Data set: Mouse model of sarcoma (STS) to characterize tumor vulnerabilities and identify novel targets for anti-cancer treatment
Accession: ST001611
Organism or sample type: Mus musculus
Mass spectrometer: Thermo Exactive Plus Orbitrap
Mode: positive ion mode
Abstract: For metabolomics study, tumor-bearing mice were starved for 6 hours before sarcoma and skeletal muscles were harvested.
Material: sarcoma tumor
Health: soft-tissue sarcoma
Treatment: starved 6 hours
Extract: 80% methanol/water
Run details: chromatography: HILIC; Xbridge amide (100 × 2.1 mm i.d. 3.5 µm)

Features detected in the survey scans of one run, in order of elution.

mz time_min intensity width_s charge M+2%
765.239 8.98 1.1e5 8 - -
588.861 8.98 1.0e5 11 - -
654.743 8.98 1.0e5 9 - -
793.758 8.98 9.6e4 8 - -
850.696 8.98 9.4e4 5 - -
140.943 8.98 9.4e4 16 - -
427.943 8.98 8.6e4 10 - -
566.814 8.98 8.6e4 9 - -
70.091 8.98 8.6e4 6 - -
639.241 8.98 8.5e4 8 - -
893.733 8.98 7.9e4 5 - -
334.865 8.98 7.6e4 20 - -
74.306 8.98 7.4e4 5 - -
606.760 8.98 7.3e4 8 - -
85.192 8.98 4.3e4 7 - -
864.216 8.98 4.2e4 9 - -
620.272 8.98 4.1e4 7 - -
196.903 8.98 3.5e4 15 - -
696.782 9.00 3.8e5 8 1 30
804.672 9.00 3.5e5 15 - -
416.856 9.00 3.5e5 11 - -
83.222 9.00 2.9e5 11 - -
865.716 9.00 2.9e5 10 - -
815.725 9.00 2.8e5 8 1 -
317.924 9.00 2.0e5 13 - -
710.827 9.00 1.8e5 9 - -
748.764 9.00 1.8e5 13 - -
744.770 9.00 1.8e5 7 - -
378.843 9.00 1.7e5 11 - -
735.717 9.00 1.6e5 12 - -
806.805 9.00 1.5e5 10 - -
597.804 9.00 1.5e5 8 - -
124.923 9.00 1.4e5 17 - -
668.261 9.00 1.4e5 10 - -
652.787 9.00 1.3e5 10 - -
697.282 9.00 1.2e5 8 - -
702.737 9.00 1.2e5 10 - -
346.910 9.00 1.1e5 7 - -
760.768 9.00 1.1e5 6 - -
648.293 9.00 1.0e5 6 - -
752.720 9.00 9.9e4 9 - -
83.722 9.00 9.5e4 11 - -
132.211 9.00 7.8e4 7 - -
882.740 9.00 7.4e4 7 - -
518.830 9.00 6.7e4 8 - -
674.771 9.00 6.5e4 6 - -
745.272 9.00 4.3e4 7 - -
121.916 9.00 4.2e4 7 - -
107.717 9.00 4.2e4 8 - -
282.863 9.00 4.1e4 14 - -
210.863 9.00 4.0e4 8 - -
726.725 9.00 3.7e4 13 - -
86.909 9.02 4.7e5 16 - -
650.787 9.02 2.1e5 13 - -
843.746 9.02 1.7e5 7 - -
662.792 9.02 1.5e5 10 - -
334.914 9.02 1.3e5 13 - -
784.706 9.02 1.2e5 9 - -
418.854 9.02 1.2e5 13 - -
380.840 9.02 1.2e5 12 - -
184.886 9.02 1.1e5 6 - -
815.227 9.02 9.8e4 8 - -
166.951 9.02 8.6e4 17 - -
848.738 9.02 8.0e4 9 - -
248.933 9.02 7.6e4 13 - -
848.699 9.02 7.1e4 10 - -
686.838 9.02 6.9e4 10 - -
800.713 9.02 6.3e4 13 - -
647.295 9.02 3.7e4 7 - -
762.765 9.02 3.5e4 6 - -
474.803 9.04 3.4e5 14 - -
669.763 9.04 3.1e5 10 - -
446.763 9.04 2.4e5 17 - -
786.703 9.04 1.9e5 13 - -
813.726 9.04 1.8e5 10 2 -
571.786 9.04 1.5e5 15 - -
506.783 9.04 1.4e5 14 - -
375.831 9.04 1.4e5 16 - -
473.809 9.04 1.4e5 15 - -
136.929 9.04 1.2e5 15 - -
782.764 9.04 1.2e5 7 - -
667.263 9.04 1.0e5 8 - -
234.877 9.04 9.2e4 13 - -
892.735 9.04 8.4e4 6 - -
574.797 9.04 5.5e4 7 - -
880.742 9.04 4.2e4 9 - -
458.790 9.04 3.9e4 19 - -
219.893 9.04 3.8e4 8 - -
835.195 9.04 3.5e4 10 - -
332.696 9.04 3.4e4 8 - -
139.942 9.06 4.6e5 15 - -
532.826 9.06 3.4e5 15 1 -
572.780 9.06 2.6e5 14 - -
687.728 9.06 2.5e5 13 1 19
717.748 9.06 2.4e5 11 2 -
708.695 9.06 1.5e5 16 - -
487.841 9.06 1.4e5 15 - -
835.692 9.06 1.2e5 11 1 -
540.762 9.06 1.0e5 14 - -
884.679 9.06 7.8e4 9 - -
368.862 9.06 6.8e4 12 - -
614.849 9.06 6.7e4 9 - -
317.869 9.06 6.2e4 7 - -
570.285 9.06 3.2e4 8 - -
544.740 9.06 2.9e4 15 - -
176.869 9.07 3.0e5 13 - -
294.880 9.07 2.9e5 16 - -
526.774 9.07 2.9e5 17 - -
706.695 9.07 2.6e5 16 - -
624.750 9.07 2.5e5 16 - -
638.739 9.07 2.4e5 14 - -
785.705 9.07 2.3e5 11 - -
348.785 9.07 2.0e5 20 - -
376.929 9.07 1.9e5 17 - -
390.859 9.07 1.9e5 16 - -
572.761 9.07 1.6e5 10 - -
686.728 9.07 1.5e5 13 - -
724.726 9.07 1.5e5 15 - -
136.959 9.07 1.2e5 15 - -
138.933 9.07 1.2e5 16 - -
805.674 9.07 1.1e5 9 - -
448.760 9.07 1.1e5 16 - -
833.694 9.07 1.1e5 11 - -
410.804 9.07 1.1e5 9 - -
358.814 9.07 9.3e4 17 - -
737.216 9.07 9.3e4 5 - -
312.828 9.07 9.2e4 9 - -
688.229 9.07 8.7e4 14 - -
539.764 9.07 8.6e4 14 - -
583.281 9.07 8.1e4 17 - -
172.907 9.07 8.0e4 22 - -
508.781 9.07 7.9e4 7 - -
756.682 9.07 7.0e4 15 - -
854.660 9.07 3.7e4 7 1 -
357.963 9.07 3.4e4 11 - -
634.782 9.07 3.3e4 8 - -
176.868 9.09 3.5e5 19 - -
334.919 9.09 8.8e4 19 - -
658.707 9.09 7.2e4 8 - -
138.920 9.11 3.0e5 22 - -
630.783 9.11 2.6e5 9 - -
136.922 9.11 1.9e5 14 - -
136.950 9.11 1.3e5 16 - -
136.951 9.11 1.1e5 7 - -
94.926 9.11 8.7e4 19 - -
178.865 9.11 7.7e4 9 - -
428.796 9.13 4.6e5 13 - -
136.948 9.13 2.5e5 15 - -
474.784 9.13 2.1e5 12 - -
430.795 9.13 2.0e5 13 - -
668.737 9.13 1.7e5 6 - -
532.807 9.13 1.5e5 10 - -
528.772 9.13 1.5e5 17 - -
394.905 9.13 7.8e4 20 - -
512.741 9.13 7.4e4 7 - -
296.928 9.13 7.1e4 12 - -
334.816 9.13 6.4e4 11 - -
140.918 9.13 5.6e4 16 - -
79.021 9.13 4.2e4 15 - -
628.748 9.13 3.6e4 8 - -
664.685 9.13 3.5e4 5 - -
574.760 9.13 3.4e4 7 - -
472.786 9.15 4.7e5 12 - -
294.930 9.15 4.1e5 22 - -
136.936 9.15 4.0e5 6 - -
412.765 9.15 3.8e5 8 - -
214.850 9.15 3.7e5 22 - -
374.809 9.15 3.2e5 11 - -
570.763 9.15 2.6e5 12 1 -
278.952 9.15 2.1e5 21 1 32
98.923 9.15 1.8e5 24 - -
414.763 9.15 1.6e5 8 - -
350.896 9.15 1.4e5 12 - -
376.807 9.15 1.1e5 8 - -
632.761 9.15 9.8e4 8 - -
474.766 9.15 8.4e4 7 - -
572.742 9.15 8.2e4 8 - -
112.896 9.15 7.2e4 8 - -
534.806 9.15 7.0e4 19 - -
82.537 9.15 6.8e4 47 - -
566.708 9.15 6.5e4 6 - -
222.824 9.15 5.4e4 19 - -
808.652 9.15 5.3e4 6 - -
634.762 9.15 4.9e4 8 - -
424.966 9.15 4.8e4 7 - -
196.944 9.15 4.6e4 11 - -
318.784 9.15 4.6e4 6 - -
568.707 9.15 4.4e4 6 - -
352.893 9.15 4.3e4 8 - -
404.751 9.15 4.2e4 6 - -
672.717 9.15 3.9e4 8 - -
574.741 9.15 3.8e4 5 - -
74.071 9.15 3.8e4 8 - -
278.866 9.15 3.5e4 8 - -
305.966 9.15 3.5e4 7 - -
172.153 9.15 3.0e4 8 - -
203.983 9.17 7.9e4 14 - -
336.853 9.17 6.5e4 21 - -
98.926 9.17 6.5e4 15 - -
269.945 9.17 5.3e4 8 - -
201.934 9.17 4.7e4 9 - -
476.763 9.17 4.7e4 7 - -
336.916 9.17 3.5e4 6 - -
534.786 9.17 3.4e4 6 - -
244.910 9.17 3.3e4 5 - -
176.854 9.17 2.5e4 6 - -
232.842 9.19 3.8e5 8 - -
316.786 9.19 2.5e5 7 - -
276.832 9.19 1.9e5 7 - -
370.754 9.19 1.5e5 7 - -
252.919 9.19 1.4e5 9 - -
306.775 9.19 1.2e5 7 - -
234.840 9.19 1.2e5 7 - -
376.789 9.19 1.2e5 7 - -
252.806 9.19 8.9e4 9 - -
415.019 9.19 7.4e4 8 - -
414.744 9.19 7.3e4 5 - -
196.953 9.19 7.0e4 9 - -
372.752 9.19 6.7e4 6 - -
476.745 9.19 5.6e4 5 - -
236.941 9.19 5.5e4 9 - -
278.830 9.19 5.5e4 6 - -
132.102 9.19 5.2e4 13 - -
550.678 9.19 4.8e4 5 - -
388.720 9.19 4.7e4 6 - -
378.787 9.19 4.7e4 6 - -
298.993 9.19 3.9e4 6 - -
468.731 9.19 3.7e4 5 - -
246.004 9.19 3.6e4 8 - -
429.241 9.19 3.0e4 11 - -
128.046 9.19 2.3e4 6 - -
207.989 9.21 1.8e5 8 - -
110.071 9.21 1.4e5 12 - -
176.894 9.21 1.1e5 9 - -
329.966 9.21 1.0e5 7 - -
222.030 9.21 8.3e4 11 - -
232.074 9.21 7.9e4 10 - -
387.011 9.21 7.2e4 9 - -
128.071 9.21 5.7e4 13 - -
137.046 9.21 5.2e4 5 - -
233.987 9.21 5.0e4 9 - -
86.097 9.21 3.7e4 5 - -
259.985 9.21 3.4e4 7 - -
336.949 9.21 3.1e4 6 - -
86.060 9.21 3.0e4 5 - -
227.115 9.21 2.8e4 9 - -
190.003 9.21 2.8e4 7 - -
124.087 9.21 2.7e4 6 - -
327.009 9.21 2.3e4 6 - -
156.077 9.23 5.1e5 11 1 -
298.814 9.23 4.4e5 4 - -
356.856 9.23 4.0e5 5 - -
142.035 9.23 3.3e5 8 1 14
276.908 9.23 2.7e5 5 - -
314.845 9.23 2.6e5 4 - -
216.868 9.23 2.5e5 4 - -
126.103 9.23 2.4e5 12 - -
132.077 9.23 1.9e5 13 - -
170.033 9.23 1.8e5 8 - -
165.051 9.23 1.4e5 10 - -
158.013 9.23 1.4e5 8 - -
258.879 9.23 1.3e5 4 - -
234.834 9.23 1.3e5 4 - -
396.791 9.23 1.2e5 4 - -
300.812 9.23 1.2e5 4 - -
358.854 9.23 1.2e5 4 - -
116.986 9.23 1.0e5 7 - -
456.831 9.23 9.5e4 4 - -
126.022 9.23 8.9e4 11 - -
184.074 9.23 8.3e4 8 - -
109.076 9.23 8.2e4 10 - -
302.905 9.23 8.1e4 5 - -
412.822 9.23 7.8e4 4 - -
349.055 9.23 7.3e4 7 - -
160.133 9.23 6.8e4 7 - -
70.065 9.23 6.3e4 8 - -
98.984 9.23 6.0e4 7 - -
181.029 9.23 5.9e4 11 - -
233.079 9.23 5.3e4 8 - -
84.044 9.23 5.0e4 13 - -
120.102 9.23 3.9e4 5 - -
170.093 9.23 3.5e4 8 - -
246.170 9.23 2.9e4 9 - -
196.878 9.25 4.9e5 5 - -
266.866 9.25 4.8e5 4 - -
340.882 9.25 4.6e5 5 - -
80.954 9.25 1.6e5 6 - -
158.922 9.25 1.6e5 5 - -
438.859 9.25 1.4e5 5 - -
176.933 9.25 8.5e4 4 - -
127.098 9.25 5.5e4 8 - -
282.897 9.27 4.8e5 5 - -
226.931 9.27 2.8e5 5 - -
184.920 9.27 2.7e5 5 - -
594.878 9.27 2.7e5 5 - -
504.889 9.27 2.5e5 15 - -
80.951 9.27 2.3e5 7 - -
676.881 9.27 1.8e5 5 - -
326.906 9.27 1.6e5 3 - -
262.907 9.27 1.6e5 13 - -
360.959 9.27 1.5e5 7 - -
216.015 9.27 1.3e5 5 - -
422.942 9.27 1.1e5 5 - -
286.931 9.27 1.0e5 6 - -
520.863 9.27 1.0e5 6 - -
482.925 9.27 1.0e5 5 - -
602.866 9.27 9.3e4 8 - -
136.062 9.27 5.2e4 11 - -
496.902 9.29 5.1e5 7 - -
578.905 9.29 4.3e5 9 - -
430.930 9.29 4.1e5 9 - -
270.957 9.29 4.0e5 9 - -
570.918 9.29 3.7e5 8 - -
652.920 9.29 2.7e5 7 - -
160.959 9.29 2.6e5 8 - -
128.948 9.29 2.3e5 6 - -
406.968 9.29 1.9e5 7 - -
525.923 9.29 1.6e5 5 - -
734.924 9.29 1.6e5 8 - -
488.972 9.29 1.3e5 6 - -
408.964 9.29 1.3e5 10 - -
528.907 9.29 1.3e5 6 - -
816.926 9.29 1.2e5 8 - -
454.891 9.29 1.2e5 7 - -
474.920 9.29 9.5e4 6 - -
516.968 9.29 8.9e4 9 - -
536.894 9.29 8.6e4 9 - -
268.922 9.29 7.0e4 6 - -
372.888 9.29 7.0e4 19 - -
684.868 9.29 6.8e4 9 - -
71.242 9.29 6.6e4 6 - -
544.881 9.29 6.0e4 15 - -
532.960 9.29 5.8e4 9 - -
718.949 9.31 4.9e5 7 - -
628.959 9.31 4.7e5 9 - -
660.908 9.31 3.2e5 10 - -
512.933 9.31 2.9e5 8 - -
186.985 9.31 2.3e5 8 - -
513.942 9.31 2.0e5 8 - -
742.911 9.31 1.9e5 8 - -
104.987 9.31 1.8e5 12 - -
824.914 9.31 1.6e5 8 - -
583.965 9.31 1.5e5 6 - -
611.919 9.31 1.4e5 9 - -
493.974 9.31 1.4e5 7 - -
595.944 9.31 1.4e5 6 - -
566.924 9.31 1.3e5 9 - -
310.987 9.31 1.3e5 12 - -
607.926 9.31 1.2e5 7 - -
882.956 9.31 1.2e5 7 - -
270.978 9.31 1.1e5 12 - -
352.960 9.31 1.1e5 10 - -
481.931 9.31 1.1e5 13 - -
832.901 9.31 1.0e5 12 - -
128.946 9.31 1.0e5 10 - -
268.948 9.31 9.4e4 7 - -
874.968 9.31 9.2e4 7 - -
104.981 9.31 9.1e4 7 - -
541.897 9.31 8.8e4 8 - -
537.903 9.31 8.5e4 10 - -
654.971 9.31 7.7e4 8 - -
619.906 9.31 7.7e4 9 - -
545.890 9.31 6.6e4 10 - -
767.937 9.31 5.6e4 9 - -
630.958 9.31 5.2e4 5 - -
676.938 9.31 5.2e4 7 - -
694.988 9.33 5.1e5 8 - -
808.940 9.33 4.3e5 8 1 -
500.993 9.33 4.2e5 7 - -
505.955 9.33 3.5e5 7 - -
866.982 9.33 3.4e5 7 - -
172.980 9.33 3.3e5 13 - -
575.977 9.33 3.0e5 8 - -
534.976 9.33 3.0e5 8 2 -
800.952 9.33 2.9e5 8 - -
128.948 9.33 2.9e5 9 - -
587.958 9.33 2.8e5 7 - -
517.936 9.33 2.7e5 9 - -
776.991 9.33 2.7e5 7 - -
710.962 9.33 2.6e5 8 - -
328.937 9.33 2.1e5 10 - -
582.996 9.33 2.0e5 8 - -
529.916 9.33 2.0e5 8 - -
427.945 9.33 1.8e5 14 - -
858.994 9.33 1.7e5 6 - -
660.965 9.33 1.7e5 9 - -
603.932 9.33 1.7e5 10 - -
508.991 9.33 1.7e5 9 - -
681.942 9.33 1.6e5 7 - -
484.921 9.33 1.5e5 6 - -
640.941 9.33 1.5e5 9 - -
792.966 9.33 1.4e5 8 - -
890.944 9.33 1.3e5 8 - -
580.956 9.33 1.3e5 8 - -
664.999 9.33 1.3e5 8 - -
669.961 9.33 1.2e5 6 - -
685.935 9.33 1.2e5 8 - -
677.948 9.33 1.2e5 5 - -
690.995 9.33 1.1e5 6 - -
582.897 9.33 1.0e5 7 - -
